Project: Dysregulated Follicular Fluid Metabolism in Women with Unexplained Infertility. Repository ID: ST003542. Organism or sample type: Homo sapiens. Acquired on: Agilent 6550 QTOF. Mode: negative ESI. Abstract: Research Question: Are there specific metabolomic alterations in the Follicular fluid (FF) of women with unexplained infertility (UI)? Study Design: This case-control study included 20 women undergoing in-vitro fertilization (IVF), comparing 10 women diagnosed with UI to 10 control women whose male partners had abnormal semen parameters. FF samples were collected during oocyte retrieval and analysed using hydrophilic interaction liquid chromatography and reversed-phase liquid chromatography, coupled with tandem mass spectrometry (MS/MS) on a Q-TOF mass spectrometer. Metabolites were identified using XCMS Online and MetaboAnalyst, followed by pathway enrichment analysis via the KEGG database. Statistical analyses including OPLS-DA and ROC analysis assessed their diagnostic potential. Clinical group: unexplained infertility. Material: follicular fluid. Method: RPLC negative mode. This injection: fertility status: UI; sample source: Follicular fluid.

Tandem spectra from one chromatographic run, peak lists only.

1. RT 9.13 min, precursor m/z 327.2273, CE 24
185.0021 (999), 327.2267 (888), 288.9875 (829), 306.9761 (801), 200.9922 (751), 153.0855 (609), 258.9827 (568), 200.0310 (562), 310.9861 (561), 290.9806 (528), 291.0339 (491), 206.9984 (465), 284.2445 (455), 113.0603 (369), 240.9888 (357), 214.9868 (346), 266.9951 (320), 173.9850 (317), 198.9626 (303), 273.2155 (301), 290.9627 (290), 130.9877 (287)

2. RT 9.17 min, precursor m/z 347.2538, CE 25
222.9969 (999), 236.9637 (937), 145.0600 (911), 186.9939 (759), 231.2076 (460), 282.9819 (416), 315.2499 (387), 313.9764 (382), 269.1396 (355), 279.2281 (333), 101.0150 (306), 301.2054 (242), 207.1591 (95)

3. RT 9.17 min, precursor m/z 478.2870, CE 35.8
255.2293 (999), 256.2323 (181), 224.0651 (84), 281.2443 (60), 168.0393 (43), 283.2592 (30), 152.9921 (26)

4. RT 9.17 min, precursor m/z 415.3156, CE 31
415.3163 (999), 278.9838 (55), 356.9721 (41), 378.9917 (39), 272.9732 (34), 250.9875 (33), 307.2811 (33), 388.9404 (31), 182.9810 (31), 309.9732 (28), 396.9974 (27), 133.0323 (25), 291.0753 (24), 399.0013 (21), 359.1852 (20), 312.9838 (20), 355.9786 (20), 216.9796 (20), 196.9735 (19), 277.0041 (18), 206.9887 (17), 378.9561 (17)

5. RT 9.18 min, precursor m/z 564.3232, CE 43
281.2442 (999), 282.2478 (215), 279.2288 (104), 224.0645 (89), 168.0396 (45), 152.9920 (33), 280.2320 (21)

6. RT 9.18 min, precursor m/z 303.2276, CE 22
303.2283 (999), 264.9846 (364), 216.9825 (342), 165.1039 (284), 107.0844 (278), 233.2213 (243), 222.9763 (240), 202.9808 (229), 282.9638 (215), 259.2126 (209), 236.9754 (189), 266.9783 (189), 194.9798 (157), 231.1769 (156), 191.1805 (156), 235.0846 (150), 190.9845 (146), 250.8936 (109), 231.2061 (101), 214.9898 (89), 286.9997 (88), 259.2404 (86)

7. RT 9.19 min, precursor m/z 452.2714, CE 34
255.2282 (999), 196.0338 (183), 256.2316 (137), 140.0102 (76), 227.1979 (66), 207.2600 (40), 171.0040 (37), 435.9885 (33), 414.9748 (33), 121.9936 (31), 164.9759 (27), 215.0052 (24), 214.0439 (23), 171.0959 (22), 235.9414 (21), 328.9650 (21), 240.9886 (20)

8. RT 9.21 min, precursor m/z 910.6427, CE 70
415.3151 (999), 255.2264 (399), 416.3187 (289), 256.2318 (119), 152.9911 (66), 417.3207 (64), 224.0659 (60), 415.2507 (39), 471.9030 (32), 525.9779 (31), 242.0706 (31), 281.0537 (29), 281.2392 (27), 562.9724 (27), 135.0424 (26), 416.2472 (25), 165.0892 (25), 284.2487 (24), 316.9768 (24)

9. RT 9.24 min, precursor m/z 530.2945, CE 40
255.2283 (999), 256.2318 (173), 224.0649 (93), 168.0393 (25), 152.9921 (22), 257.2340 (21)

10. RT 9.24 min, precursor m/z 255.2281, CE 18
255.2285 (999), 118.1290 (66), 238.9873 (63), 182.9813 (55), 153.0207 (54), 230.9804 (43), 228.9850 (34), 236.0317 (34), 235.9771 (29), 236.0068 (19), 184.0156 (18), 192.9758 (18), 166.9929 (7)

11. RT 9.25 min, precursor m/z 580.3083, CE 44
305.2433 (999), 224.0649 (252), 306.2448 (223), 307.2576 (150), 152.9920 (120), 168.0385 (96), 303.2259 (57), 358.9878 (37), 380.9739 (36), 242.0685 (35), 308.2530 (32), 113.0572 (32), 169.0353 (32), 281.2392 (30), 168.0231 (27), 172.9899 (27), 262.9651 (23), 340.9771 (23), 148.9732 (22), 341.9876 (22), 378.9767 (22), 306.1828 (22)

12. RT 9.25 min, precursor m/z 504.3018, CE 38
281.2437 (999), 282.2473 (263), 279.2279 (113), 224.0644 (108), 168.0395 (80), 152.9926 (50), 283.2561 (31), 280.2297 (25), 242.0753 (21)

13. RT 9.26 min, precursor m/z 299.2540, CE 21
299.2544 (999), 253.2491 (963), 253.2225 (797), 282.9924 (384), 252.9847 (368), 154.9896 (337), 231.2087 (310), 270.0822 (306), 244.0033 (300), 271.2167 (275), 163.0676 (275), 216.9809 (248), 202.9657 (239), 262.9933 (232), 215.0101 (231), 240.9776 (226), 274.9746 (224), 221.0150 (216), 147.9848 (215), 280.9765 (214), 242.0653 (191), 205.1542 (182)

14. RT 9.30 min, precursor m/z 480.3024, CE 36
255.2285 (999), 256.2326 (181), 283.2596 (163), 224.0629 (59), 168.0364 (46), 196.0338 (21), 152.9888 (20)

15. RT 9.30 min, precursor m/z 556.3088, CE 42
281.2440 (999), 282.2458 (167), 283.2582 (133), 224.0649 (92), 168.0389 (51), 152.9924 (42), 225.0674 (27), 284.2617 (26), 279.2290 (25)

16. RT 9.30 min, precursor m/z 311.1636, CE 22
311.1643 (999), 183.0085 (623), 184.0136 (112), 184.9972 (42), 198.0311 (40), 119.0470 (39), 182.9823 (24), 150.0973 (16), 116.9926 (16), 185.0212 (16), 254.0861 (14)

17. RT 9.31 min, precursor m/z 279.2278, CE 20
279.2284 (999), 132.9883 (242), 154.9870 (110), 240.9837 (109), 214.9803 (89), 226.0072 (63), 225.1855 (52), 116.9926 (52), 130.9931 (45), 164.9876 (40), 202.9920 (36), 262.9935 (34), 177.0947 (31), 177.0157 (29), 194.9816 (19), 260.9869 (19), 232.9645 (19), 242.9929 (18), 148.8839 (15), 204.9741 (13), 225.2069 (11)

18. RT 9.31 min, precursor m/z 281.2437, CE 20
281.2434 (999), 216.9874 (135), 232.9972 (61), 240.9560 (47), 179.0087 (42), 113.0121 (41), 240.9881 (39), 166.9884 (36), 243.0032 (32), 242.9808 (31), 225.2199 (31), 187.0352 (30), 219.0008 (27), 160.9979 (26), 180.9660 (26), 214.9898 (25), 260.9963 (24), 225.0387 (23), 241.9846 (22), 116.9891 (22), 237.0124 (22), 211.0755 (22)

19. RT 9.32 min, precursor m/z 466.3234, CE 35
168.0393 (999), 466.3218 (420), 377.2408 (391), 269.2413 (369), 241.2079 (185), 140.0089 (141), 168.0074 (114), 284.9895 (112), 109.0634 (107), 169.0418 (104), 331.2188 (91), 400.9714 (88), 115.9060 (88), 298.9918 (87), 326.9830 (86), 368.9599 (86), 245.0000 (83), 251.9926 (77), 270.2452 (76), 281.2029 (74), 128.9914 (74), 160.8364 (73)

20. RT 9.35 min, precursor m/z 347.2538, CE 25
279.2277 (999), 223.9979 (986), 128.9916 (966), 229.9747 (798), 241.0006 (715), 328.9110 (491), 116.9900 (449), 159.9721 (446), 264.9281 (442), 307.2951 (439), 282.9702 (436), 257.1816 (425), 307.9806 (393), 290.9863 (382), 160.9917 (380), 262.9731 (377), 208.9776 (342), 281.2392 (316), 321.9610 (314), 309.9974 (309), 260.9912 (304), 269.1557 (292)

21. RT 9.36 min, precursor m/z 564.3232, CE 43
281.2443 (999), 282.2470 (208), 283.2588 (121), 224.0652 (114), 279.2281 (97), 168.0390 (45), 152.9918 (41)

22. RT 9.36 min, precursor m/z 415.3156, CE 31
415.3169 (999), 130.0840 (204), 162.8346 (201), 160.8365 (170), 272.9909 (112), 378.9723 (103), 116.0688 (80), 251.9838 (69), 327.9801 (65), 279.2228 (54), 290.9931 (50), 194.0815 (49), 167.0975 (49), 196.9235 (48), 376.9060 (45), 198.9082 (45), 338.9785 (44), 326.9900 (44), 186.9875 (44), 129.1026 (43), 248.9681 (43), 383.0964 (42)

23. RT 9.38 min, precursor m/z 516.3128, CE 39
168.0394 (999), 466.3222 (824), 377.2409 (315), 467.3237 (221), 239.2340 (181), 224.0654 (173), 241.2128 (145), 464.3085 (92), 466.2572 (90), 169.0428 (89), 152.9910 (86), 279.2242 (78), 278.9786 (68), 113.0948 (60), 113.0014 (55), 396.2575 (46), 378.2426 (45), 331.9843 (42), 300.9805 (42), 476.9662 (40), 395.2487 (40), 294.9983 (38)

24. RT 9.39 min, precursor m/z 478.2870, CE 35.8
255.2286 (999), 283.2596 (304), 256.2316 (177), 224.0644 (72), 284.2629 (66), 168.0390 (40), 152.9919 (34), 196.0336 (34)

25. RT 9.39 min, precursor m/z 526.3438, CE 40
255.2285 (999), 224.0648 (89), 168.0392 (49), 466.3233 (21)

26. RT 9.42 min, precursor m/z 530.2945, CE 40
255.2293 (999), 256.2322 (199), 224.0647 (77), 168.0398 (46), 152.9914 (23)

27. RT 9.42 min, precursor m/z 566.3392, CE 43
283.2598 (999), 281.2442 (864), 282.2465 (208), 284.2621 (206), 224.0655 (151), 168.0392 (70), 152.9940 (34), 242.0744 (33)

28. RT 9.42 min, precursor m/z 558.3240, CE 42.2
283.2596 (999), 284.2631 (180), 281.2436 (163), 224.0659 (85), 282.2462 (48), 284.2344 (32), 152.9917 (21)

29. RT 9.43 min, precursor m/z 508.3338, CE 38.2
283.2591 (999), 284.2618 (266), 224.0646 (77), 168.0390 (50), 152.9883 (33), 285.2652 (29), 281.2398 (28), 242.0758 (22)

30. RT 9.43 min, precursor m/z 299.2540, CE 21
299.2558 (999), 253.2509 (945), 280.9999 (405), 254.2538 (381), 282.9715 (250), 213.0138 (229), 204.9848 (219), 278.9793 (216), 260.9734 (148), 186.9818 (143), 265.1923 (142), 194.9818 (135), 269.2474 (134), 260.9895 (133), 259.0105 (130), 208.9823 (116), 280.9673 (113), 214.9898 (107), 248.9909 (105), 216.9964 (102), 250.0009 (95), 169.0287 (94)

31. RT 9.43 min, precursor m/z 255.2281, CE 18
255.2290 (999), 170.9816 (82), 168.9878 (73), 133.9897 (45), 104.9905 (40), 216.9844 (30), 186.9449 (27), 229.9504 (26), 236.0056 (23), 140.9954 (22), 201.8350 (22), 183.1322 (20), 210.9872 (11), 229.9266 (8)

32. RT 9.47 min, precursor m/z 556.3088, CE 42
283.2600 (999), 281.2441 (520), 224.0647 (145), 284.2618 (143), 282.2462 (84), 152.9921 (47), 168.0385 (33), 242.0767 (30)

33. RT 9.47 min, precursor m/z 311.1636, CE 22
311.1638 (999), 183.0069 (465), 184.0133 (170), 197.0251 (74), 171.1266 (42), 186.0048 (26), 216.9846 (24), 225.2181 (21), 200.0108 (21), 225.0555 (20), 171.0308 (19), 246.9935 (19), 239.0663 (18), 198.0327 (17), 120.0500 (16), 170.0031 (15), 228.9836 (15), 108.9881 (13), 107.0087 (13), 287.0321 (11), 185.0070 (11), 234.0872 (11)

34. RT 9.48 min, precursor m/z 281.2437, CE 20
281.2435 (999), 242.9548 (60), 240.9311 (48), 230.9972 (47), 240.9841 (45), 144.9863 (45), 230.9705 (40), 236.9890 (37), 225.2218 (27), 232.9964 (20), 224.9767 (19), 260.9869 (17), 265.0132 (16), 239.2295 (11), 164.9867 (11), 224.2062 (10), 127.1703 (9), 194.9767 (9), 264.2428 (7)

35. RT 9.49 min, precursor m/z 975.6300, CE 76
283.2592 (999), 284.2629 (254), 196.0333 (140), 140.0088 (69), 152.9935 (47), 255.2267 (44), 285.2666 (28), 214.0457 (25)

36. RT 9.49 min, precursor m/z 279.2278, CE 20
279.2278 (999), 240.9841 (335), 212.9892 (217), 210.9956 (212), 232.9822 (207), 260.9887 (179), 204.9841 (144), 262.9662 (127), 108.9907 (123), 192.9866 (120), 263.2154 (114), 192.1797 (105), 205.1445 (104), 261.0105 (89), 159.0047 (88), 216.9855 (82), 116.9926 (78), 199.9855 (78), 263.0159 (71), 233.1542 (66), 133.0194 (65), 222.9950 (62)

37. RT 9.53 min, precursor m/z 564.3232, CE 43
283.2596 (999), 281.2439 (724), 224.0648 (183), 282.2466 (119), 279.2271 (80), 168.0391 (58), 152.9920 (57), 242.0766 (33), 280.2302 (23)

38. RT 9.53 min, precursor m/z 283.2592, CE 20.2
283.2590 (999), 264.9838 (93), 239.2348 (48), 226.9875 (46), 216.9846 (46), 166.9891 (43), 218.9751 (41), 244.9817 (38), 150.8483 (34), 217.0091 (32), 160.0436 (31), 222.9761 (29), 164.9921 (29), 268.0430 (24), 172.9713 (22), 179.0089 (22), 246.9765 (19), 118.9660 (19), 167.0073 (19), 206.9987 (16), 193.0036 (15), 224.9928 (14)

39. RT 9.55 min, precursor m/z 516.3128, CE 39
168.0392 (999), 466.3229 (943), 467.3268 (483), 377.2404 (446), 224.0653 (386), 241.2123 (185), 239.2330 (182), 466.2869 (160), 395.2420 (90), 352.9828 (87), 321.2746 (85), 378.2437 (83), 468.3324 (73), 211.0165 (68), 391.2776 (66), 111.0034 (64), 370.9867 (63), 464.3051 (62), 146.9833 (60), 401.9691 (59), 110.9851 (56), 118.9937 (54)

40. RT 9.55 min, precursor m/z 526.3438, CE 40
255.2285 (999), 224.0651 (84), 168.0386 (52), 377.2396 (24), 466.3253 (24), 152.9912 (23), 242.0767 (22)

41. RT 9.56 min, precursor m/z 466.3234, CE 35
168.0392 (999), 466.3251 (554), 377.2388 (538), 449.3577 (446), 378.2420 (328), 140.0079 (233), 241.2113 (189), 263.2338 (188), 269.2420 (175), 423.3752 (173), 405.2754 (156), 302.9830 (155), 125.0906 (153), 225.0521 (153), 116.0681 (152), 431.3484 (151), 323.2344 (146), 308.2246 (133), 152.9940 (131), 448.9596 (126), 277.9967 (122), 224.0655 (121)

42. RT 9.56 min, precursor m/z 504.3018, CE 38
283.2594 (999), 281.2436 (409), 224.0645 (147), 279.2283 (81), 282.2475 (80), 168.0390 (63), 152.9912 (39), 242.0725 (23)

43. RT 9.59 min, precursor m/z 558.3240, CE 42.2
283.2601 (999), 284.2629 (218), 224.0647 (111), 168.0392 (47), 152.9931 (37), 283.3459 (22)

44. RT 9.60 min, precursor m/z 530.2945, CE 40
255.2283 (999), 256.2320 (158), 224.0633 (78), 168.0394 (50)

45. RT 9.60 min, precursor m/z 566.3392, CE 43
283.2604 (999), 284.2632 (192), 224.0652 (85), 281.2430 (66), 168.0392 (37), 152.9920 (29)

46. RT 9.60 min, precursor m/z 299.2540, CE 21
253.2497 (999), 299.2545 (673), 254.2529 (343), 282.9726 (104), 225.2177 (93), 167.9756 (62), 251.2345 (58), 203.0253 (52), 238.9614 (45), 261.9938 (41), 253.1994 (39), 198.9784 (37), 198.9969 (37), 132.9882 (33), 255.2524 (32), 260.9926 (29), 218.9931 (24), 227.2233 (21)

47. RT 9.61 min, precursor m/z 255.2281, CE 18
255.2280 (999), 190.9873 (122), 147.0032 (67), 220.8237 (63), 144.0381 (60), 164.9923 (52), 201.8066 (50), 192.9530 (45), 211.2009 (42), 204.9927 (40), 152.9948 (39), 188.9926 (38), 234.9671 (34), 215.9916 (34), 120.9851 (24), 229.0483 (14), 144.9799 (10)

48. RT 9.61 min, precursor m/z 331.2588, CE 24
331.2590 (999), 254.9818 (304), 253.1503 (242), 206.9790 (204), 218.9865 (185), 151.0147 (162), 292.9763 (155), 313.1656 (154), 282.9963 (141), 298.2417 (132), 226.9872 (130), 180.9802 (119), 196.9982 (115), 210.9753 (101), 244.9831 (100), 268.9787 (97), 143.0041 (97), 240.9726 (95), 259.2386 (95), 313.2486 (94), 293.0034 (94), 182.9749 (84)

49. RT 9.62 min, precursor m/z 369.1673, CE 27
369.1677 (999), 120.0786 (61), 302.9756 (43), 304.9732 (41), 308.9792 (41), 312.9834 (39), 224.9877 (37), 324.9672 (35), 348.9969 (35), 291.0039 (32), 311.1643 (32), 130.0841 (31), 328.9777 (31), 342.9164 (30), 194.0725 (28), 147.0077 (27), 310.9853 (27), 119.0467 (26), 254.9758 (25), 288.9943 (25), 289.9831 (25), 264.9509 (24)

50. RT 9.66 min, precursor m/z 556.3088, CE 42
283.2602 (999), 284.2635 (180), 224.0654 (87), 281.2442 (50), 168.0394 (46), 152.9922 (27)

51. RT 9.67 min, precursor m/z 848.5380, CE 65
325.1786 (999), 326.1824 (210), 183.0078 (120), 327.1818 (84), 184.0185 (24), 283.2580 (22), 196.9990 (21)

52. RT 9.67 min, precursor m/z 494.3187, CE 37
269.2427 (999), 270.2473 (240), 255.2259 (163), 224.0646 (92), 168.0358 (65), 283.2616 (62), 140.0063 (50), 152.9938 (43), 295.2210 (42), 136.9115 (39), 162.8357 (39), 271.2048 (39), 284.9948 (38), 370.1636 (37), 227.1629 (36), 218.9824 (35), 414.9813 (35), 214.9839 (34), 256.2331 (32), 329.2053 (32), 361.3427 (32), 134.9834 (32)

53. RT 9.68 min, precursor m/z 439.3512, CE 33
185.1140 (999), 279.2270 (580), 160.8372 (470), 152.9914 (320), 411.2491 (280), 130.0826 (278), 309.2381 (233), 113.0940 (195), 304.2311 (193), 186.1180 (188), 141.0874 (187), 280.2311 (175), 171.0990 (174), 141.1252 (161), 159.0987 (159), 281.2461 (142), 197.1479 (137), 215.1617 (136), 266.9804 (105), 169.1546 (103), 297.2357 (87), 304.1829 (85)

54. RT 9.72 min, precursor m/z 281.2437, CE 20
281.2428 (999), 216.9872 (104), 171.0029 (50), 264.9362 (49), 151.0341 (47), 222.9773 (46), 241.9732 (46), 244.9724 (43), 156.9691 (41), 232.9807 (35), 180.9931 (31), 108.9882 (28), 216.9547 (26), 235.0152 (26), 239.1937 (24), 187.0054 (22), 211.1119 (22), 120.0823 (19)

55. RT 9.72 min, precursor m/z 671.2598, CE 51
148.8588 (999), 225.0524 (865), 205.1546 (513), 474.9555 (453), 234.9579 (435), 329.0537 (426), 332.9880 (375), 340.9722 (374), 236.9478 (355), 450.9687 (349), 360.9803 (320), 486.9680 (305), 435.0269 (301), 288.9821 (294), 374.9818 (288), 178.9900 (288), 546.9691 (287), 610.9943 (286), 399.9535 (285), 402.9899 (284), 120.0174 (275), 163.0124 (271)

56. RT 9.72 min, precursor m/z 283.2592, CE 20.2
283.2586 (999), 136.9965 (56), 264.9845 (48), 216.9795 (45), 253.0380 (37), 120.9868 (31), 266.9695 (30), 220.9944 (27), 244.9832 (26), 262.9877 (23), 265.9890 (20), 242.9817 (20), 265.2572 (16), 224.9985 (15), 238.9932 (13), 160.9821 (9), 111.0401 (8), 246.9930 (5)

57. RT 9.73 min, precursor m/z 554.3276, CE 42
283.2597 (999), 224.0650 (95), 281.2437 (79), 168.0394 (32), 279.2276 (31), 269.2432 (26), 152.9919 (24)

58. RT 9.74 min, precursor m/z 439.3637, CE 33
185.1142 (999), 279.2272 (475), 297.2376 (235), 281.2438 (234), 160.8392 (222), 141.1245 (174), 113.0938 (126), 171.0983 (125), 130.0840 (118), 186.1193 (103), 159.0983 (97), 187.1275 (87), 303.2218 (82), 169.1214 (78), 152.9924 (70), 169.1559 (70), 248.9891 (63), 215.1586 (61), 379.3530 (59), 421.3200 (58), 141.1026 (56), 283.2613 (56)

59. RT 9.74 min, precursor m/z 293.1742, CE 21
293.1729 (999), 228.9853 (165), 254.9816 (140), 184.0147 (138), 249.1409 (122), 230.9765 (115), 206.9795 (102), 225.0159 (98), 272.9804 (97), 136.0841 (94), 227.9857 (76), 254.9992 (71), 193.1558 (65), 266.9894 (53), 192.1099 (53), 108.9869 (50), 274.9622 (48), 147.0041 (48), 277.2128 (44), 275.0096 (44), 249.1757 (43), 213.9801 (40)

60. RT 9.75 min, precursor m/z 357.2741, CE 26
272.9845 (999), 357.2703 (781), 266.9841 (711), 316.9711 (663), 252.9831 (659), 246.9960 (591), 214.9854 (579), 127.0744 (546), 259.2370 (494), 340.9818 (490), 318.9760 (490), 237.0104 (480), 300.9853 (451), 220.9756 (444), 338.0650 (412), 290.9853 (400), 177.1555 (389), 184.9812 (372), 155.0909 (358), 260.2224 (344), 179.0830 (336), 285.2525 (325)
